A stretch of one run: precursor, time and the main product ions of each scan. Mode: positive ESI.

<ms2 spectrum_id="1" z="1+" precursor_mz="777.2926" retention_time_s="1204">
<moz>355.0696 356.0703 299.0616 359.0283 360.0287 285.0095 223.0635 300.0622 282.2426 239.2366 73.0468 430.0889 371.1010 281.0509 286.0098 429.0881 372.1017 149.0446 341.0178 167.0552 342.0181 282.0519 224.0636 91.0573 225.0425 297.0826 268.9783 416.0364 415.0357 95.0854 298.0839 226.0430 446.1209 374.0823 345.9775 373.0797</moz>
<int>100 93 47 42 36 34 28 27 27 24 23 22 19 18 17 16 16 14 13 11 11 10 9 9 9 7 6 6 5 5 4 4 4 3 3 3</int>
</ms2>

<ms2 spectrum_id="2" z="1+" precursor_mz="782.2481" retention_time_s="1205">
<moz>184.0732 782.2472 301.0600 357.0665 543.3453 359.0677 358.0697 185.0766 338.2399 86.0961 167.0950 302.2830 182.9932</moz>
<int>100 26 6 6 5 5 5 5 4 4 4 4 4</int>
</ms2>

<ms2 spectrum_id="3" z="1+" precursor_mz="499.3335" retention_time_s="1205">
<moz>443.2712 387.2088 499.3344 331.1461</moz>
<int>100 33 17 5</int>
</ms2>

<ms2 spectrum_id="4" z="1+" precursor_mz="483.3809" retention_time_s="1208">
<moz>483.3757 217.0856 218.0885 341.3258 454.0682 453.5551 200.9583 95.0851 257.7682 120.9575</moz>
<int>100 18 12 10 7 6 5 5 5 5</int>
</ms2>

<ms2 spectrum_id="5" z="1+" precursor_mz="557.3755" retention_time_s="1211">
<moz>445.2495 501.3119 389.1877 557.3716 445.1812 239.0835 482.3698</moz>
<int>100 49 19 14 5 5 4</int>
</ms2>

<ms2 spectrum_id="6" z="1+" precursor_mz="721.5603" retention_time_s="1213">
<moz>721.5585 661.5363 365.2659 421.2932 340.3206 379.2820 184.0726 323.2563 339.2899 314.7174 125.1315 534.7883 206.8916</moz>
<int>100 27 21 12 9 8 8 7 4 2 2 2 2</int>
</ms2>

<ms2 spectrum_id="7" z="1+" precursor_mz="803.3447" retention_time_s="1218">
<moz>282.3151 270.3150 184.0727 413.2682 567.0254 567.3265 527.0405 200.9162</moz>
<int>100 35 15 4 3 3 2 2</int>
</ms2>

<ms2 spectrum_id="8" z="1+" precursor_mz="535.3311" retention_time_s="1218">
<moz>299.0610 281.0509 149.0441 167.0547 415.0350 359.0272 344.9763 221.0836 73.0466 239.0944 359.1875 223.0629 314.3060 341.0140 104.1071 427.2514 455.9445 212.9927 85.0281 93.0844 91.0578</moz>
<int>100 49 39 20 19 14 13 10 10 7 6 5 5 5 5 5 4 4 4 4 3</int>
</ms2>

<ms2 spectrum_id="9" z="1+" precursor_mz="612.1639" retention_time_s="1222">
<moz>299.0615 355.0694 281.0510 223.0635 297.0822 225.0427 285.0096 283.0296 73.0471</moz>
<int>100 60 43 38 23 10 5 3 2</int>
</ms2>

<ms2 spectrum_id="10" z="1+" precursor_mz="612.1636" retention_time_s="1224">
<moz>299.0616 300.0621 356.0705 223.0633 355.0699 281.0510 282.0519 224.0640 298.0832 297.0820 225.0427 226.0431 73.0468 285.0095 286.0078 374.0794 284.0320 227.0216 355.0192 283.0324 91.0574 299.1009 228.0237 373.0784 585.7869</moz>
<int>100 92 76 53 53 39 38 28 21 20 12 8 5 4 3 3 3 3 3 3 3 3 2 2 2</int>
</ms2>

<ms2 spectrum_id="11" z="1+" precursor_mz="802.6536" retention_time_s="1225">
<moz>465.3182 184.0724 383.3150 405.2968 360.3233 181.0464</moz>
<int>100 17 16 12 6 2</int>
</ms2>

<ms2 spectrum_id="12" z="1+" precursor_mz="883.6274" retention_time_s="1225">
<moz>441.2974 465.3187 315.1555 383.3146 405.2993 265.7319 175.2038 111.1117</moz>
<int>100 26 4 4 3 3 2 2</int>
</ms2>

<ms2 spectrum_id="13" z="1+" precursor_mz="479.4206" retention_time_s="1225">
<moz>142.0861 143.0894 88.0756 89.0791</moz>
<int>100 32 20 3</int>
</ms2>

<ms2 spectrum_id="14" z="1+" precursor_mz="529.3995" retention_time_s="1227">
<moz>184.0732 104.1067 529.4013 511.3923 86.0962 287.2780 346.3351</moz>
<int>100 72 14 5 5 4 2</int>
</ms2>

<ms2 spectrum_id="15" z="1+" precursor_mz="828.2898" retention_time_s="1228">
<moz>684.1380 612.0801 557.0271 184.0739 598.0601 570.0333 655.1306 828.2910 626.0977 584.0469 76.0132 179.1281 316.2831 124.0371 679.8279 306.1393 76.0178 376.2245 113.8419 684.0367</moz>
<int>100 15 10 10 8 8 8 8 7 6 5 4 4 4 3 3 3 3 3 2</int>
</ms2>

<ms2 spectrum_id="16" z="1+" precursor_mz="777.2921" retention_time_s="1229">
<moz>239.2367 282.2429 184.0729 100.0753 95.0855</moz>
<int>100 24 7 2 2</int>
</ms2>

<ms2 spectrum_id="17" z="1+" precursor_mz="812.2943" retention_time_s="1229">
<moz>812.2927 184.0725 423.2999 80.9999 317.1970</moz>
<int>100 19 3 2 2</int>
</ms2>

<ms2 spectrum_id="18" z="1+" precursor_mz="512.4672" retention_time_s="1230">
<moz>457.2864 401.2239 85.0281 345.1609 86.0316 454.3954</moz>
<int>100 25 20 5 3 2</int>
</ms2>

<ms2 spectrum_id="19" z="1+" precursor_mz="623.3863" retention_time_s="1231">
<moz>511.2604 455.1974 567.3235 399.1362 623.3890 482.2755 184.0717 343.0724 81.0696 100.0423 453.1606 332.0747 149.8108 70.9246 436.4628</moz>
<int>100 69 27 18 8 6 5 4 3 3 3 3 3 3 3</int>
</ms2>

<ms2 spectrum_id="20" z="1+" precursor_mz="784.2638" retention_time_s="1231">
<moz>184.0732 263.2373 784.2628 185.0761 86.0962 81.0699 95.0856 260.9258 297.1902 474.3178 147.8985 172.9008</moz>
<int>100 24 5 4 4 3 3 2 2 2 2 2</int>
</ms2>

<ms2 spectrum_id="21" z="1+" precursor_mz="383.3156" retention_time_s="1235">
<moz>57.0697 95.0852 71.0853 85.1009 383.3171 81.0696 109.1008 97.1008 83.0852 327.0777 123.1164 67.0540 111.1165 69.0697 137.1320 267.2677 55.0541 151.1478 249.2566 125.1320 285.2784 197.0598 57.0335 213.0539 165.1639 85.0647 99.1169</moz>
<int>100 93 92 67 62 60 58 49 43 41 31 26 25 24 12 12 10 6 5 5 4 4 3 3 3 3 2</int>
</ms2>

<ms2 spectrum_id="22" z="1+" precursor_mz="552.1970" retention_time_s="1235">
<moz>355.0693 223.0634 299.0614 285.0094 371.1010 359.0278 221.0843 73.0469 239.0947 440.2056 281.0509 225.0424 91.0573 429.0882 384.1436 341.0177 297.0826 268.9782 496.2672 149.0448 383.1396 439.2006 104.1069 383.7773 167.0551 241.0923 355.1069 222.0853</moz>
<int>100 38 30 23 20 18 16 16 16 13 13 9 8 7 7 6 5 5 5 4 4 4 4 3 3 3 2 2</int>
</ms2>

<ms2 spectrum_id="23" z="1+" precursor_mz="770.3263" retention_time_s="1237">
<moz>315.3084 314.3053 184.0729</moz>
<int>100 55 10</int>
</ms2>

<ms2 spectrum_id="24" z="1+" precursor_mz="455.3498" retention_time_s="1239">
<moz>455.3493 231.1590 213.1471 95.0855 71.0855 149.1314 163.9311 399.1362 211.1418 175.0148</moz>
<int>100 17 9 7 7 7 6 6 6 5</int>
</ms2>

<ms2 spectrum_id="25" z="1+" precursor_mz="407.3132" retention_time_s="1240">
<moz>407.3130 95.0854 123.1164 57.0697 97.1010 81.0696 83.0854 328.0342</moz>
<int>100 14 10 9 8 8 7 6</int>
</ms2>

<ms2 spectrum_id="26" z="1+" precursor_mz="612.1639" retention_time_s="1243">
<moz>355.0694 299.0612 223.0631 281.0507 297.0820 225.0420 285.0096 357.0681 73.0467 356.0691 371.1018 223.0401 91.0574 301.0606 167.0554 324.2437</moz>
<int>100 97 60 34 23 13 13 11 9 7 5 4 4 4 4 3</int>
</ms2>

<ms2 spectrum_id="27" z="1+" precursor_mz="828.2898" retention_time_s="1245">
<moz>670.1219 557.0249 598.0648 641.1188 570.0328 584.0486 124.0365 184.0727 612.0784 208.1303 626.0920 828.2878 810.2776 81.0184 165.1126</moz>
<int>100 13 12 7 7 5 5 5 5 3 3 3 2 2 2</int>
</ms2>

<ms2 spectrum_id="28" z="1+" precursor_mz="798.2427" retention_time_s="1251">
<moz>798.2420 184.0732 181.5762 154.3178 74.5962 244.8106 71.4902 111.7621</moz>
<int>100 35 27 4 3 3 3 3</int>
</ms2>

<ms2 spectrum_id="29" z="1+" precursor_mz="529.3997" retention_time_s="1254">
<moz>184.0732 104.1069 418.2513 474.3147 185.0767 105.1104 362.1892 86.0964 87.9419</moz>
<int>100 70 70 34 25 14 12 5 3</int>
</ms2>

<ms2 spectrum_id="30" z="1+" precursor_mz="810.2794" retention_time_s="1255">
<moz>810.2783 184.0727 86.0964 439.3755 463.9235</moz>
<int>100 53 4 3 3</int>
</ms2>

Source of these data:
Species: Homo sapiens
MS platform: Orbitrap Eclipse
Preparation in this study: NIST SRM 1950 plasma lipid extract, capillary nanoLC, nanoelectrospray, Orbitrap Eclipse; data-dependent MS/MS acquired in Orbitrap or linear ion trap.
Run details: material: plasma (NIST SRM 1950 reference material)
Dataset: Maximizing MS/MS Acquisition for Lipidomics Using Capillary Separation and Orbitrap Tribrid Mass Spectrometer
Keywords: lipidomics, nanoLC, tribrid instrument
Repository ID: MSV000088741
